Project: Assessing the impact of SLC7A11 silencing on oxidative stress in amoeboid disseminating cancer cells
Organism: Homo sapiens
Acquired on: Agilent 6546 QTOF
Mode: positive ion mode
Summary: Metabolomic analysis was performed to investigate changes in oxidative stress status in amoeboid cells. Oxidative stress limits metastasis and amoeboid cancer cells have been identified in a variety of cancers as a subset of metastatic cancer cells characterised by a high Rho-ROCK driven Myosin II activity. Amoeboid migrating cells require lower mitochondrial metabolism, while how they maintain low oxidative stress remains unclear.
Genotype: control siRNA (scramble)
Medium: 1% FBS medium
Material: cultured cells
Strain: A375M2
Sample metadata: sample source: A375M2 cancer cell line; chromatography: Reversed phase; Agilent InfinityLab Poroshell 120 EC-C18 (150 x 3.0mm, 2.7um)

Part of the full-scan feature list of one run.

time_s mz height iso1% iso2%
749 1028.630 8.0e3 - -
749 1163.140 7.7e3 - -
749 1282.673 7.0e3 - -
749 1304.277 7.0e3 179 -
749 1142.799 6.1e3 - -
750 1022.943 2.2e4 - -
750 1136.693 1.3e4 - -
750 1300.296 1.3e4 - -
750 1304.910 9.8e3 - -
750 1162.244 9.4e3 - -
750 1278.212 8.7e3 213 -
750 1182.354 7.6e3 - -
750 1321.520 6.9e3 - -
750 1061.619 6.7e3 - -
751 1136.606 1.1e4 - -
751 947.667 9.7e3 - -
751 1282.536 8.6e3 - -
751 1157.701 7.8e3 - -
751 1039.844 7.5e3 - -
751 374.902 7.3e3 - -
752 1160.027 1.0e4 - -
752 1025.143 7.6e3 - -
752 1025.050 6.4e3 - -
752 1046.322 6.0e3 - -
753 1278.072 1.4e4 - -
753 1278.545 1.2e4 - -
753 1155.264 1.0e4 - -
753 1280.554 9.5e3 94 -
753 1034.939 7.8e3 - -
753 1035.127 6.7e3 - -
754 1460.345 1.3e4 - -
754 1026.845 9.7e3 - -
754 931.495 8.8e3 - -
755 1040.142 9.4e3 - -
755 1040.340 8.3e3 - -
755 1302.649 7.8e3 - -
755 1280.794 6.7e3 - -
756 1293.668 7.9e3 - -
756 1300.423 7.5e3 - -
756 940.947 6.9e3 - -
756 1149.590 6.5e3 135 -
756 1155.152 5.4e3 - -
757 1040.131 1.0e4 - -
757 1485.327 7.3e3 - -
757 1150.151 7.3e3 - -
757 1040.418 6.6e3 - -
757 1042.339 6.5e3 - -
757 1149.710 6.2e3 106 -
758 1150.038 9.9e3 - -
758 1293.541 7.9e3 93 -
758 1155.927 6.8e3 - -
758 1304.408 6.5e3 - -
758 1034.831 6.0e3 - -
759 273.164 9.6e3 - -
759 1293.416 9.3e3 - -
759 1035.035 8.5e3 - -
759 588.818 6.4e3 - -
760 1299.535 8.4e3 - -
760 1035.144 7.6e3 - -
760 1138.155 5.7e3 - -
760 1302.910 5.3e3 - -
761 1149.929 8.3e3 - -
761 1022.249 8.3e3 - -
761 1149.814 8.2e3 - -
761 1135.711 8.2e3 - -
761 1040.038 7.2e3 - -
761 1460.197 6.6e3 - -
761 930.039 5.8e3 - -
762 1035.046 7.4e3 - -
762 1299.794 7.3e3 - -
762 1278.273 6.5e3 - -
763 1277.804 1.0e4 - -
763 1460.330 6.7e3 - -
763 1184.455 5.5e3 - -
764 325.112 1.3e4 - -
764 1136.598 7.0e3 - -
764 1155.373 7.0e3 - -
764 1084.505 6.5e3 - -
764 1079.058 6.5e3 - -
764 1191.068 6.2e3 - -
764 1078.874 6.1e3 - -
764 1078.963 6.1e3 - -
765 929.579 1.2e4 - -
765 1186.663 1.0e4 - -
765 1186.570 8.3e3 - -
765 1184.559 8.3e3 - -
765 1080.868 8.1e3 - -
765 1188.657 7.2e3 - -
765 1186.453 7.2e3 - -
765 1191.051 7.2e3 - -
765 1186.472 7.1e3 - -
765 1084.413 6.7e3 - -
765 1195.358 6.6e3 - -
765 1293.287 6.3e3 - -
765 1193.163 6.2e3 - -
765 1024.535 6.2e3 - -
765 1193.564 6.0e3 - -
766 1135.819 1.3e4 - -
766 1188.570 1.0e4 - -
766 1193.258 8.0e3 - -
766 1080.785 7.1e3 - -
766 1022.834 7.1e3 - -
766 1188.867 6.7e3 - -
766 1191.266 6.7e3 - -
766 1186.677 6.2e3 - -
766 1035.236 6.1e3 - -
766 1190.845 5.9e3 - -
766 1076.882 5.8e3 - -
766 1034.841 5.5e3 - -
767 351.094 2.3e4 - -
767 1022.345 6.5e3 - -
767 921.999 6.5e3 - -
768 1022.742 8.3e3 - -
768 1277.933 7.3e3 - -
768 1459.901 5.7e3 - -
769 328.159 2.3e4 - -
769 257.123 1.3e4 - -
769 1155.826 7.5e3 - -
770 306.177 1.8e4 - -
770 1022.542 1.1e4 - -
770 280.133 9.5e3 - -
770 1293.798 5.9e3 - -
771 296.157 1.1e4 - -
771 318.139 1.1e4 - -
771 1135.808 9.0e3 - -
771 283.112 7.3e3 - -
771 1150.267 5.4e3 - -
773 450.807 7.5e3 - -
773 1024.936 5.9e3 - -
774 1222.056 8.2e3 - -
774 1222.204 6.0e3 - -
775 1222.041 1.1e4 33 -
775 1222.469 1.1e4 - -
775 1222.325 8.0e3 - -
775 1069.546 7.5e3 - -
775 1277.797 7.4e3 - -
775 1069.664 7.4e3 - -
775 1221.885 6.9e3 84 -
775 1069.416 6.3e3 80 -
775 1426.040 5.9e3 - -
776 1222.183 1.1e4 - -
776 1222.613 9.3e3 - -
776 1221.905 7.4e3 79 -
776 1069.530 7.3e3 - -
776 140.949 7.3e3 - -
776 1069.400 7.3e3 69 -
776 1222.487 7.1e3 - -
776 1425.709 6.8e3 - -
776 1069.785 6.6e3 - -
776 581.167 5.7e3 - -
776 218.937 5.7e3 - -
777 1277.665 8.6e3 - -
778 285.323 6.7e3 - -
778 1278.048 6.4e3 - -
779 252.154 9.2e3 - -
780 610.801 7.0e3 - -
780 136.930 6.0e3 - -
782 1277.781 6.4e3 - -
782 1277.896 5.6e3 - -
783 1022.648 5.8e3 - -
784 403.225 7.1e3 - -
784 523.173 6.3e3 - -
785 287.302 1.6e4 - -
785 356.360 1.2e4 - -
785 588.826 5.8e3 - -
785 174.056 5.8e3 - -
786 147.079 1.4e4 - -
787 1277.675 6.1e3 - -
789 1022.633 6.1e3 - -
790 1024.639 5.4e3 - -
791 346.256 1.3e4 - -
791 180.928 1.1e4 - -
791 473.214 6.7e3 - -
791 126.935 6.6e3 - -
791 1022.342 6.0e3 - -
792 313.195 1.2e4 - -
792 1135.705 5.4e3 - -
793 389.247 1.8e4 29 -
796 301.112 1.4e4 - -
796 192.100 6.3e3 - -
796 1278.286 6.1e3 - -
796 396.885 5.7e3 - -
796 1138.368 5.6e3 - -
797 386.372 1.2e4 - -
797 387.149 6.5e3 - -
797 190.084 6.4e3 - -
798 372.149 1.1e4 - -
798 1022.327 5.3e3 - -
800 524.243 7.1e3 - -
800 331.212 6.8e3 - -
800 396.895 5.8e3 - -
801 221.188 9.4e3 - -
801 1135.928 6.8e3 - -
802 353.313 1.6e4 - -
804 338.154 1.6e4 - -
806 272.104 7.3e3 - -
806 118.946 6.0e3 - -
807 226.251 1.3e4 - -
807 240.266 1.1e4 - -
807 290.115 8.4e3 - -
